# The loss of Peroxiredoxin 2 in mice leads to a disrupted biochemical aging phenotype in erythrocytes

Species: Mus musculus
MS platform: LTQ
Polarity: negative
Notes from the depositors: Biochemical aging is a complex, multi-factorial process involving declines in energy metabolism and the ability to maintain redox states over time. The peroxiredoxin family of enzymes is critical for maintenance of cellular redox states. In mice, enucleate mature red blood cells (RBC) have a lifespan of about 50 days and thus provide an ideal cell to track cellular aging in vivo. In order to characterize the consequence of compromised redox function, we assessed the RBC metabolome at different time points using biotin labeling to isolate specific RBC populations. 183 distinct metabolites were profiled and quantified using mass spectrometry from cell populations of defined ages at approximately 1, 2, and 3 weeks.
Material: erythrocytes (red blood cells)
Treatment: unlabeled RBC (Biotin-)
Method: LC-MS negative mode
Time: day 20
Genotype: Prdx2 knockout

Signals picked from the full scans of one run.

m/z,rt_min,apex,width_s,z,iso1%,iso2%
327.2,5.02,1.3e4,2,-,-,-
328.4,5.02,5.2e3,2,-,-,-
370.5,5.02,2.1e3,5,-,-,-
389.3,5.02,1.5e3,6,-,-,-
448.5,5.02,1.3e3,4,-,-,-
397.4,5.02,1.2e3,5,-,-,-
820.4,5.02,1.1e3,3,-,-,-
357.9,5.02,1.0e3,3,-,-,-
338.6,5.02,4.4e3,3,-,-,-
226.2,5.02,3.2e3,4,-,-,-
405.5,5.02,2.7e3,2,1,34,-
268.5,5.02,2.5e3,2,-,-,-
548.3,5.02,1.0e3,3,-,-,-
99.2,5.03,9.3e3,21,-,-,-
266.4,5.03,7.5e3,2,-,-,-
250.6,5.03,6.6e3,3,-,-,-
514.4,5.03,5.9e3,2,1,23,-
325.2,5.03,5.6e3,2,-,-,-
415.2,5.03,2.3e3,2,-,-,-
574.1,5.03,1.8e3,3,-,-,-
156.2,5.03,1.4e3,5,-,-,-
264.3,5.04,2.0e3,4,-,-,-
344.2,5.05,2.0e3,1,-,-,-
459.4,5.05,1.2e3,3,-,-,-
324.5,5.05,1.2e3,3,-,-,-
366.5,5.05,1.2e3,5,-,-,-
502.8,5.05,1.1e3,4,-,-,-
343.2,5.05,1.8e3,3,-,-,-
350.1,5.05,1.8e3,5,-,-,-
649.2,5.05,1.7e3,3,-,-,-
527.1,5.05,1.6e3,2,-,-,-
453.0,5.06,5.2e3,4,-,-,-
492.0,5.06,4.9e3,2,-,-,-
574.8,5.06,4.8e3,2,-,-,-
261.1,5.06,4.4e3,3,-,-,-
815.4,5.06,3.9e3,2,-,-,-
576.1,5.06,3.7e3,4,-,-,-
505.0,5.06,2.9e3,3,-,-,-
465.2,5.06,2.8e3,2,-,-,-
274.7,5.06,2.6e3,2,-,-,-
530.4,5.06,2.5e3,3,-,-,-
443.1,5.06,2.0e3,6,-,-,-
758.1,5.06,1.9e3,3,-,-,-
419.0,5.06,1.7e3,4,-,-,-
404.2,5.06,1.5e3,6,-,-,-
224.5,5.06,1.4e3,5,-,-,-
388.1,5.06,1.3e3,3,-,-,-
817.5,5.06,1.1e3,4,-,-,-
559.1,5.06,9.8e2,6,-,-,-
298.3,5.07,1.1e4,2,-,-,-
210.2,5.07,3.8e3,6,-,-,-
596.7,5.07,3.4e3,2,1,28,-
468.3,5.07,3.0e3,3,-,-,-
490.4,5.07,2.8e3,3,-,-,-
355.1,5.07,2.0e3,4,-,-,-
358.4,5.07,2.0e3,3,-,-,-
480.8,5.07,1.7e3,2,-,-,-
446.3,5.07,1.6e3,4,-,-,-
430.8,5.07,1.6e3,5,1,29,-
717.4,5.07,1.6e3,2,1,56,-
275.9,5.07,1.5e3,4,-,-,-
666.2,5.07,1.5e3,2,-,-,-
501.7,5.07,1.3e3,2,-,-,-
489.2,5.07,1.2e3,2,-,-,-
517.2,5.07,1.1e3,2,-,-,-
336.3,5.07,1.0e3,2,-,-,-
549.1,5.07,1.0e3,3,-,-,-
680.8,5.07,9.8e2,2,-,-,-
330.3,5.07,1.3e4,2,-,-,-
449.3,5.07,6.3e3,2,-,-,-
510.4,5.07,5.4e3,3,1,27,-
221.2,5.07,5.1e3,2,-,-,-
469.1,5.07,1.5e3,4,-,-,-
518.3,5.07,1.2e3,2,-,-,-
804.2,5.07,1.1e3,4,-,-,-
700.2,5.07,1.1e3,6,-,-,-
663.4,5.07,9.8e2,3,-,-,-
299.2,5.08,1.2e4,2,-,-,-
267.3,5.08,9.9e3,2,-,-,-
311.3,5.08,8.7e3,2,-,-,-
292.1,5.08,5.5e3,3,-,-,-
312.5,5.08,4.5e3,10,-,-,-
454.0,5.08,4.4e3,3,1,35,-
648.1,5.08,3.1e3,4,-,-,-
684.4,5.08,2.4e3,3,-,-,-
433.3,5.08,2.0e3,2,-,-,-
714.3,5.08,2.0e3,3,-,-,-
544.3,5.08,1.9e3,3,-,-,-
506.9,5.08,1.6e3,4,-,-,-
497.4,5.08,1.4e3,5,-,-,-
615.2,5.08,1.4e3,4,-,-,-
782.4,5.08,1.3e3,3,-,-,-
818.7,5.08,1.2e3,4,-,-,-
464.3,5.08,1.1e3,6,-,-,-
716.1,5.08,1.0e3,4,-,-,-
508.0,5.09,1.8e3,1,-,-,-
288.9,5.09,1.4e3,3,-,-,-
670.3,5.09,1.3e3,5,-,-,-
823.2,5.09,1.3e3,5,-,-,-
477.7,5.09,1.2e3,3,-,-,-
